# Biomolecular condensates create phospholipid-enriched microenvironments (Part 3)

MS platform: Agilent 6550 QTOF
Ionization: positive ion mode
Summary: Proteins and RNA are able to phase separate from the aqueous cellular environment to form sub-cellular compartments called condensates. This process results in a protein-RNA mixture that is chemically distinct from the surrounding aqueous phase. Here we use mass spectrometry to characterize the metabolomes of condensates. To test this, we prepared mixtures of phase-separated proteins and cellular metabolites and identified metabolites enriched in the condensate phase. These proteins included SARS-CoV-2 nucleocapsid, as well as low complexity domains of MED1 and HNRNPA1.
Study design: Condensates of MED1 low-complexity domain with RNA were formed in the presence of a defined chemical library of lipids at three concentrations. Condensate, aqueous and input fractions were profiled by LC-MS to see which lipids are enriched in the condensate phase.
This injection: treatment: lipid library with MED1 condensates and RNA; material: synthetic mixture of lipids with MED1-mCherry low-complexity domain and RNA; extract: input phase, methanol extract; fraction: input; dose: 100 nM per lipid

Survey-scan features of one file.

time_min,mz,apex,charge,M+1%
1.23,315.081,7.1e5,1,11
1.23,189.087,9.0e4,-,-
1.23,331.054,7.4e4,-,-
1.26,927.427,1.7e5,1,61
1.28,869.375,3.3e6,1,58
1.28,1177.459,2.3e5,1,65
1.28,901.346,8.1e4,-,-
1.30,801.553,1.0e5,1,53
1.33,885.370,2.0e6,1,56
1.33,663.455,1.3e6,1,45
1.33,1344.576,9.0e4,2,181
1.33,680.481,8.2e4,1,45
1.35,902.396,5.0e5,1,61
1.35,654.333,1.8e5,1,34
1.35,637.306,6.5e4,1,37
1.40,502.318,1.9e6,1,28
1.40,485.291,1.8e6,1,29
1.40,452.323,5.3e5,1,23
1.40,392.255,3.5e5,-,-
1.40,543.343,1.8e5,1,33
1.40,337.201,1.0e5,-,-
1.40,133.101,5.0e4,-,-
1.41,366.373,1.5e5,1,25
1.45,393.288,1.9e7,1,27
1.45,376.261,8.5e6,1,21
1.45,751.513,1.7e6,1,44
1.45,768.539,4.3e5,1,45
1.45,398.242,2.1e5,-,-
1.45,434.313,2.0e5,1,27
1.45,773.494,1.3e5,1,46
1.45,421.319,5.1e4,-,-
1.46,338.343,8.9e6,1,22
1.46,226.181,9.4e5,1,15
1.46,675.678,9.1e5,1,50
1.46,244.191,3.3e5,-,-
1.46,209.155,1.2e5,1,16
1.46,198.185,9.9e4,-,-
1.46,191.143,6.4e4,-,-
1.48,399.251,2.0e6,1,19
1.50,352.322,7.9e5,1,24
1.50,310.311,3.1e5,1,22
1.50,354.337,2.8e5,1,23
1.50,647.645,6.3e4,1,45
1.51,336.327,1.1e6,1,23
1.51,334.310,1.2e5,1,29
1.51,387.190,6.5e4,-,-
1.53,368.316,1.6e5,1,26
1.53,348.290,5.6e4,-,-
1.53,324.289,5.3e4,-,-
1.54,294.206,3.1e5,-,-
1.54,370.331,2.1e5,1,24
1.54,448.363,1.4e5,1,26
1.54,266.211,1.0e5,-,-
1.54,366.302,8.6e4,1,25
1.54,308.294,7.8e4,1,25
1.54,277.180,5.5e4,-,-
1.56,394.353,4.9e5,1,21
1.56,377.326,1.7e5,1,20
1.56,350.307,1.7e5,1,24
1.56,372.347,1.0e5,1,23
1.56,296.258,7.5e4,-,-
1.56,400.305,5.4e4,-,-
1.56,294.242,5.2e4,-,-
1.58,492.390,1.5e5,1,32
1.58,380.338,9.3e4,1,26
1.58,256.227,7.2e4,1,21
1.59,466.410,1.3e5,1,28
1.59,458.348,7.8e4,1,28
1.61,228.196,1.2e6,1,14
1.61,438.380,1.2e6,1,23
1.61,420.332,1.2e5,-,-
1.61,536.416,1.1e5,1,30
1.61,386.326,1.1e5,1,26
1.61,452.395,1.0e5,1,29
1.61,552.483,8.8e4,-,-
1.61,211.169,7.1e4,-,-
1.61,242.211,6.9e4,-,-
1.61,193.158,5.7e4,-,-
1.61,444.333,5.5e4,-,-
1.63,279.093,2.6e5,1,20
1.63,471.379,5.8e4,-,-
1.63,254.211,5.7e4,-,-
1.64,424.363,3.3e5,1,25
1.64,343.188,2.3e5,-,-
1.64,510.437,1.9e5,1,29
1.64,502.373,1.3e5,1,33
1.64,214.180,1.2e5,1,14
1.64,311.203,8.4e4,1,18
1.64,524.452,6.2e4,-,-
1.64,384.311,5.6e4,1,30
1.66,482.406,1.4e6,1,26
1.66,181.026,8.2e5,-,-
1.66,518.361,2.9e5,1,29
1.66,198.052,2.8e5,-,-
1.66,514.055,2.3e5,-,-
1.66,596.510,1.5e5,-,-
1.66,496.421,1.4e5,1,30
1.66,488.359,1.0e5,-,-
1.66,200.164,9.5e4,1,14
1.66,396.332,9.1e4,1,26
1.66,381.986,5.6e4,-,-
1.66,464.358,5.1e4,-,-
1.68,362.059,8.2e5,1,15
1.68,569.098,6.7e5,1,26
1.68,208.046,5.3e5,-,-
1.68,468.390,4.6e5,1,27
1.68,179.019,2.1e5,-,-
1.68,554.462,1.6e5,1,30
1.68,546.400,1.3e5,-,-
1.68,288.253,1.1e5,-,-
1.68,239.079,8.6e4,-,-
1.68,454.374,7.9e4,-,-
1.68,258.206,7.5e4,-,-
1.68,437.373,7.3e4,-,-
1.68,242.176,6.5e4,-,-
1.69,526.432,1.3e6,1,28
1.69,570.458,1.0e6,1,33
1.69,512.416,3.9e5,-,-
1.69,556.442,2.3e5,-,-
1.69,684.562,2.1e5,-,-
1.69,216.195,1.9e5,-,-
1.69,598.489,1.3e5,-,-
1.69,371.291,1.3e5,-,-
1.69,540.446,1.3e5,-,-
1.69,154.086,1.0e5,-,-
1.69,584.473,1.0e5,-,-
1.69,656.531,9.1e4,-,-
1.69,642.516,8.0e4,-,-
1.71,343.260,1.4e6,1,20
1.71,614.485,5.4e5,1,33
1.71,728.589,1.6e5,-,-
1.71,220.169,8.4e4,1,20
1.71,700.558,6.8e4,-,-
1.71,628.500,5.9e4,-,-
1.73,257.223,2.0e5,-,-
1.73,331.054,1.9e5,1,12
1.73,329.244,1.1e5,-,-
1.74,315.081,6.6e6,1,10
1.74,772.615,1.3e5,1,51
1.74,600.469,1.3e5,1,32
1.74,59.059,1.0e5,-,-
1.76,664.462,5.7e4,-,-
1.78,658.510,3.9e5,1,34
1.78,744.583,7.4e4,-,-
1.79,380.015,1.2e5,1,15
1.79,644.495,1.0e5,1,36
1.81,816.641,1.4e5,1,49
1.84,702.537,1.7e5,1,39
1.89,860.668,5.6e4,1,49
1.93,307.114,6.5e4,1,16
1.94,149.022,5.1e4,-,-
1.96,773.589,7.2e4,1,66
1.96,209.117,7.2e4,-,-
1.96,287.198,7.1e4,-,-
1.98,237.113,5.2e5,1,15
1.98,294.205,2.9e5,-,-
1.98,308.207,1.6e5,1,23
1.98,221.117,1.4e5,-,-
1.98,325.201,1.3e5,1,27
1.98,351.227,7.5e4,-,-
1.98,277.182,6.9e4,-,-
1.98,238.143,6.1e4,-,-
1.98,321.315,5.7e4,1,27
1.99,310.202,5.2e5,-,-
1.99,291.181,7.6e4,-,-
2.01,415.212,6.3e4,-,-
2.01,381.987,5.9e4,1,17
2.02,292.190,7.0e4,-,-
2.04,311.192,1.8e5,-,-
2.04,674.463,6.7e4,1,49
2.04,746.563,6.7e4,1,43
2.04,245.193,5.3e4,-,-
2.06,227.183,7.0e4,-,-
2.09,212.165,1.3e5,-,-
2.09,792.629,1.2e5,1,57
2.09,230.175,9.4e4,1,19
2.09,266.212,9.0e4,-,-
2.12,146.081,2.2e5,1,9
2.16,311.185,1.6e5,-,-
2.16,311.200,1.1e5,-,-
2.24,168.102,5.8e4,-,-
2.34,250.987,1.9e5,-,-
2.37,304.299,6.1e4,1,26
2.39,208.169,2.3e5,1,16
2.39,276.268,1.2e5,1,23
2.40,378.239,9.9e4,1,26
2.42,248.237,1.8e5,1,21
2.42,262.252,9.5e4,-,-
2.42,290.284,6.8e4,-,-
2.42,196.169,6.7e4,1,16
2.44,220.206,1.5e5,1,17
2.44,234.221,1.1e5,1,18
2.44,396.419,7.0e4,1,29
2.44,326.378,6.5e4,-,-
2.44,424.450,4.9e4,1,26
2.46,368.388,9.6e4,1,27
2.46,332.331,7.3e4,-,-
2.47,590.207,1.8e5,1,33
2.47,466.176,1.4e5,1,21
2.47,573.180,1.4e5,1,31
